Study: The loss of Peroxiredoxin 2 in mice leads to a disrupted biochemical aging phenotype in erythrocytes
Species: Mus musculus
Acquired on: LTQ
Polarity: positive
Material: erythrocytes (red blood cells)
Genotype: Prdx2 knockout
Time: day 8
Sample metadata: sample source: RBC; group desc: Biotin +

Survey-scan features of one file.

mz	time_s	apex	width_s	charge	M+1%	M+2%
467.1	301	1.1e4	5	-	-	-
676.3	301	1.1e4	3	-	-	-
549.5	301	9.8e3	3	-	-	-
858.2	301	8.2e3	3	-	-	-
432.1	301	3.4e4	3	-	-	-
512.3	301	2.5e4	2	-	-	-
433.1	301	2.4e4	2	-	-	-
429.3	301	1.6e4	4	-	-	-
430.2	301	1.4e4	4	-	-	-
535.6	301	1.1e4	3	-	-	-
508.3	301	1.0e4	5	-	-	-
746.2	301	1.0e4	3	-	-	-
538.2	301	9.2e3	5	-	-	-
643.3	301	7.3e3	4	-	-	-
333.3	302	4.3e4	4	-	-	-
345.3	302	3.2e4	2	-	-	-
465.4	302	2.3e4	3	-	-	-
476.4	302	1.4e4	6	-	-	-
518.4	302	1.1e4	4	-	-	-
316.2	302	4.3e4	3	-	-	-
247.3	302	4.1e4	2	-	-	-
458.1	302	3.0e4	2	-	-	-
810.6	302	2.5e4	4	-	-	-
492.3	302	1.4e4	3	-	-	-
526.3	302	1.2e4	4	-	-	-
670.5	302	1.2e4	2	-	-	-
648.2	302	1.1e4	5	-	-	-
805.3	302	1.1e4	3	-	-	-
656.6	302	9.9e3	5	-	-	-
122.4	302	8.0e3	3	-	-	-
510.5	302	7.8e3	2	-	-	-
482.3	302	7.3e3	5	-	-	-
250.1	303	5.2e4	3	-	-	-
308.2	303	2.1e4	12	-	-	-
831.3	303	1.0e4	2	-	-	-
661.1	303	9.9e3	4	-	-	-
599.4	303	9.8e3	7	-	-	-
540.2	303	8.3e3	5	-	-	-
866.7	303	7.4e3	6	-	-	-
426.2	303	6.6e4	2	-	-	-
